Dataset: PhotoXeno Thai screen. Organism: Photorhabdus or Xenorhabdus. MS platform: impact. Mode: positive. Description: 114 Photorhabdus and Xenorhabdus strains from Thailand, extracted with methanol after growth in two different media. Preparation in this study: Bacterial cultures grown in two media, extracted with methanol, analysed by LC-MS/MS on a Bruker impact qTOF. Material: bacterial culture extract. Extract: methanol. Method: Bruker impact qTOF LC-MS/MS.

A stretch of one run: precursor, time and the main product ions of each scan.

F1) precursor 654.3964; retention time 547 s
356.2183,1000; 239.1391,853; 129.1017,817; 182.1177,599; 328.2231,589; 200.1283,454; 329.1820,444; 187.1079,406; 172.1331,376; 469.3021,312; 133.0857,295; 102.0664,270; 257.1510,254; 124.0793,222; 357.2223,201; 143.0812,187; 244.2635,187; 226.2525,167; 258.1468,166; 310.2128,161; 428.2514,160; 329.2263,156

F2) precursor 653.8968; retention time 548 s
356.2183,1000; 469.3023,571; 328.2232,442; 129.1017,299; 200.1283,286; 554.3431,285; 239.1391,277; 357.2216,200; 554.8439,190; 172.1332,169; 653.9025,167; 257.1501,156; 329.1814,150; 470.3049,140; 133.0852,116; 644.8975,111; 182.1173,94; 124.0796,89; 270.1814,85; 582.3854,81; 428.2510,80; 329.2267,69

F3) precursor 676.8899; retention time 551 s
384.2491,1000; 267.1704,975; 285.1809,493; 133.0853,359; 356.2547,343; 570.3304,302; 515.2898,280; 143.1177,248; 385.2524,244; 329.1822,236; 214.1441,219; 370.2346,219; 253.1549,217; 196.1336,206; 117.0898,195; 124.0796,180; 676.8961,177; 177.1125,172; 570.8304,170; 268.1732,143; 186.1490,138; 102.0665,138

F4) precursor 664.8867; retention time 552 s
133.0854,1000; 124.0799,623; 177.1126,546; 102.0665,508; 117.0902,410; 146.0934,360; 664.8916,227; 155.0985,209; 221.1380,207; 166.0899,202; 144.0755,187; 168.1066,185; 210.1176,156; 131.0700,135; 356.2180,130; 265.1651,115; 188.1032,115; 175.1330,110; 190.1203,108; 115.0740,93; 370.2338,92; 253.1564,88

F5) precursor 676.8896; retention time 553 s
384.2494,1000; 133.0854,946; 267.1706,816; 177.1123,506; 285.1811,461; 124.0799,457; 102.0663,404; 570.3281,329; 515.2892,315; 146.0932,289; 356.2543,282; 117.0901,273; 370.2343,261; 253.1551,228; 214.1437,226; 385.2529,223; 676.8962,219; 155.0989,187; 329.1823,185; 143.1178,184; 144.0759,178; 570.8306,178

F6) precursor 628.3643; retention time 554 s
133.0853,1000; 124.0798,575; 177.1125,518; 102.0664,487; 624.3716,444; 146.0930,293; 625.3749,221; 117.0900,213; 144.0767,200; 155.0984,183; 221.1384,183; 188.1032,164; 166.0900,162; 99.0796,161; 168.1066,152; 384.2482,131; 199.1254,124; 267.1701,124; 157.1227,105; 232.1300,93; 115.0748,89; 190.1200,80

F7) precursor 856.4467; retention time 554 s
856.4509,1000; 854.4367,692; 133.0853,223; 177.1127,81; 124.0803,79; 757.3832,65; 755.3696,57; 102.0665,56; 146.0923,55; 144.0759,55; 117.0907,47; 99.0790,38; 166.0888,35; 168.1076,35; 221.1390,31; 157.1221,31; 658.3160,24; 758.3864,21; 115.0753,20; 120.0809,19; 656.3023,19; 113.0589,18

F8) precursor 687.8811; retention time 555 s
133.0853,1000; 177.1122,495; 124.0799,438; 102.0663,418; 146.0933,329; 144.0761,211; 157.1223,201; 117.0903,200; 166.0901,196; 99.0792,177; 221.1383,172; 155.0989,171; 188.1030,140; 168.1071,137; 210.1156,86; 199.1258,86; 190.1199,85; 232.1293,85; 687.8824,78; 115.0746,73; 265.1646,67; 131.0697,61

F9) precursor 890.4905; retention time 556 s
133.0852,1000; 177.1127,466; 301.1543,381; 124.0800,332; 315.1705,285; 185.1281,269; 99.0790,243; 120.0801,214; 659.3741,214; 655.3829,196; 102.0673,183; 213.1225,172; 166.0897,168; 265.1426,159; 210.1164,158; 117.0902,151; 157.1216,148; 221.1355,143; 265.1674,141; 673.3891,141; 420.2285,140; 434.2420,132

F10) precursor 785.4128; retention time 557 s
133.0851,1000; 102.0665,521; 177.1122,471; 124.0800,288; 785.4158,283; 99.0791,255; 117.0902,253; 157.1216,244; 166.0896,243; 146.0932,236; 144.0763,209; 188.1021,208; 210.1158,167; 134.0892,127; 221.1397,122; 131.0696,115; 115.0747,112; 232.1294,100; 168.1080,90; 199.0946,71; 782.6555,71; 155.0981,70

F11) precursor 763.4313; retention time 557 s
133.0853,1000; 124.0797,538; 177.1126,381; 102.0662,375; 144.0765,332; 117.0904,323; 146.0928,289; 166.0903,277; 99.0797,198; 188.1023,173; 168.1073,153; 210.1163,121; 221.1390,120; 157.1218,103; 115.0744,86; 763.4398,77; 232.1299,75; 155.1007,74; 265.1671,67; 276.1541,61; 254.1431,61; 131.0686,55

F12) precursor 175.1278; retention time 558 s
144.0437,1000; 130.0640,454; 159.0678,412; 116.0491,222; 145.0478,174; 115.0538,169; 160.0708,132; 132.0416,103; 103.0524,94; 128.0611,75; 101.0019,66; 129.0704,64; 131.0727,64; 107.0844,59; 143.0716,57; 117.0553,45; 118.0626,39; 120.9387,38; 106.0439,37; 116.0067,37; 142.0682,33; 156.1040,33

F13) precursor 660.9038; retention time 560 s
370.2343,1000; 253.1547,845; 133.0855,827; 271.1656,467; 177.1121,414; 124.0799,393; 483.3174,372; 102.0664,359; 342.2392,282; 561.3519,261; 146.0938,254; 117.0903,217; 329.1830,204; 144.0766,194; 371.2362,191; 200.1280,170; 188.1039,159; 561.8524,156; 182.1177,152; 155.0986,142; 166.0893,141; 660.9108,137

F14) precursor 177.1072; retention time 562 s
144.0438,1000; 159.0674,418; 130.0658,281; 116.0491,188; 145.0471,110; 101.0015,89; 131.0704,87; 132.0442,83; 117.0562,79; 174.0927,75; 160.0710,57; 143.0699,53; 128.0644,51; 132.0765,44; 117.0691,36; 123.9737,34; 168.0824,32; 127.0152,30; 110.0569,29; 146.0755,29; 118.0602,28; 103.0540,27

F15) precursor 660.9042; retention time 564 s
133.0850,1000; 370.2338,979; 253.1548,588; 102.0664,542; 124.0798,537; 177.1120,524; 483.3175,452; 146.0931,355; 342.2391,335; 271.1659,319; 117.0901,282; 221.1379,200; 371.2354,195; 155.0984,177; 144.0764,171; 168.1064,164; 329.1820,164; 561.3499,161; 166.0901,157; 660.9099,147; 214.1429,139; 199.1244,138

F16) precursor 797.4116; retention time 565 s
797.4166,1000; 133.0852,172; 177.1122,107; 124.0799,94; 146.0932,88; 102.0662,83; 698.3488,82; 144.0757,74; 117.0901,65; 155.0983,60; 168.1066,55; 166.0903,45; 270.2779,45; 252.2704,39; 131.0690,28; 190.1211,25; 699.3562,24; 99.0792,21; 199.1216,20; 175.1320,18; 652.3495,18; 210.1154,18

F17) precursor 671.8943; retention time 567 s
133.0852,1000; 124.0800,522; 177.1119,503; 671.9012,486; 102.0665,437; 370.2337,354; 117.0901,346; 146.0932,346; 155.0987,283; 221.1387,259; 144.0764,199; 168.1069,199; 253.1538,172; 342.2388,155; 166.0905,147; 188.1033,146; 483.3170,146; 565.3301,146; 210.1170,126; 214.1441,125; 271.1650,121; 199.1258,119

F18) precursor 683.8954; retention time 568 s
133.0852,1000; 102.0664,600; 124.0799,521; 267.1700,517; 679.8851,477; 177.1116,372; 683.8948,343; 680.3846,300; 196.1330,292; 146.0929,252; 144.0765,244; 384.2495,208; 285.1805,203; 117.0901,203; 680.8854,190; 99.0795,188; 155.0984,186; 166.0900,181; 329.1816,175; 187.1086,165; 157.1312,164; 186.1486,149

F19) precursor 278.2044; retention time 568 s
220.0876,1000; 192.0942,605; 191.0868,582; 202.0764,457; 203.0855,424; 204.0912,322; 193.0961,247; 122.0610,201; 197.1616,145; 120.0810,135; 190.9816,132; 201.0453,132; 105.0681,118; 95.0825,115; 152.9971,115; 128.9608,109; 138.9366,109; 97.0645,105; 205.1043,105; 219.9927,105; 130.9258,99; 133.0635,99

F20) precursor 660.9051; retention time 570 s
133.0853,1000; 124.0799,537; 177.1124,453; 102.0664,442; 370.2339,417; 146.0931,322; 253.1545,234; 117.0902,219; 155.0986,208; 483.3176,201; 144.0764,190; 157.1219,187; 221.1386,175; 166.0901,168; 99.0793,167; 188.1031,144; 342.2383,130; 168.1073,130; 271.1649,126; 199.1254,112; 561.3511,90; 371.2361,90

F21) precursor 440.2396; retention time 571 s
440.2441,1000; 376.2460,588; 437.1935,231; 188.0352,171; 377.2477,165; 297.2447,126; 349.2238,113; 438.1962,82; 139.0856,72; 102.0660,68; 133.0852,64; 124.0368,60; 292.1513,57; 168.0274,55; 139.0246,53; 142.0307,52; 151.0865,50; 298.2454,47; 350.2250,40; 230.0461,38; 98.9839,36; 125.0071,34

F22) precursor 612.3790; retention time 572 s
133.0854,1000; 124.0801,605; 102.0664,508; 177.1124,474; 146.0933,361; 155.0985,251; 117.0901,199; 221.1387,175; 166.0903,171; 144.0768,159; 99.0795,159; 168.1075,154; 199.1252,119; 188.1032,105; 115.0741,88; 190.1203,86; 210.1160,84; 370.2329,81; 157.1218,81; 134.0888,66; 232.1292,65; 131.0697,63

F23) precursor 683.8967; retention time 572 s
133.0854,1000; 124.0799,544; 177.1124,538; 102.0665,443; 146.0935,305; 117.0902,293; 221.1385,228; 168.1069,215; 144.0766,188; 155.0986,186; 166.0903,176; 99.0795,154; 199.1250,141; 188.1033,134; 384.2502,125; 267.1700,121; 157.1222,118; 210.1160,85; 115.0743,80; 243.1513,75; 190.1202,74; 265.1642,73

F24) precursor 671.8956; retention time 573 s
133.0855,1000; 124.0801,533; 177.1122,515; 102.0664,414; 146.0927,354; 117.0900,315; 155.0985,216; 221.1383,205; 168.1075,200; 144.0764,184; 199.1259,159; 166.0898,147; 99.0791,131; 188.1033,130; 157.1220,103; 190.1203,94; 243.1509,81; 265.1640,74; 254.1427,73; 131.0696,69; 115.0747,67; 210.1163,66

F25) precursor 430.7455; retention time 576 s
120.0799,1000; 301.1545,960; 190.1226,920; 218.1176,381; 217.1544,338; 169.1336,256; 302.1581,191; 197.1284,166; 191.1263,109; 420.2289,107; 302.1868,99; 199.1437,97; 171.1494,89; 296.1965,89; 319.1659,88; 183.1123,79; 121.0839,77; 330.1819,71; 418.2338,69; 314.2079,69; 331.6809,65; 231.1131,65

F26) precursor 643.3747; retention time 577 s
133.0856,1000; 102.0669,780; 124.0799,775; 177.1122,527; 146.0934,430; 639.3909,423; 117.0908,264; 155.0985,243; 640.3958,202; 625.3686,161; 111.0722,135; 134.0885,123; 168.1070,110; 330.1823,85; 113.0580,84; 221.1350,83; 166.0874,78; 349.2894,75; 296.1957,73; 169.1324,68; 175.1322,68; 232.1265,66

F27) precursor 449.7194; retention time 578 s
400.1888,1000; 449.7242,483; 377.1859,410; 400.6906,397; 350.6555,345; 311.2592,326; 327.6536,264; 336.6578,157; 377.6881,146; 341.1609,145; 401.1931,133; 351.1565,128; 337.1575,94; 328.1525,93; 312.2591,87; 121.1008,62; 378.1867,54; 391.1862,53; 399.6953,48; 402.1871,46; 97.1012,45; 401.6907,41

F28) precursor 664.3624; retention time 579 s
253.1548,1000; 182.1178,461; 370.2340,444; 271.1654,406; 329.1819,285; 187.1078,251; 143.1170,219; 254.1577,179; 133.0853,160; 342.2386,157; 172.1336,155; 200.1283,127; 102.0663,119; 124.0789,111; 143.0809,106; 483.3178,96; 171.1138,91; 371.2368,91; 356.2180,83; 129.1014,76; 258.1455,75; 272.1679,71

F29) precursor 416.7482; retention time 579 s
119.0847,1000; 166.0531,288; 336.2533,177; 149.0252,154; 98.0585,127; 354.2642,125; 337.2569,104; 144.0653,95; 135.0806,74; 100.0384,66; 102.0535,59; 120.0870,58; 355.2652,51; 133.0647,47; 107.0845,44; 121.1001,30; 131.0137,24; 100.1112,23; 103.0516,21; 414.2104,21

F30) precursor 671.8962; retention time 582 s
133.0854,1000; 124.0799,624; 671.9022,562; 102.0664,492; 370.2340,475; 253.1552,470; 177.1127,451; 146.0933,402; 271.1661,239; 117.0904,226; 155.0993,192; 221.1386,185; 572.3432,181; 342.2397,164; 483.3182,160; 166.0900,140; 168.1074,133; 200.1279,131; 144.0764,128; 99.0792,124; 371.2378,110; 384.2501,100
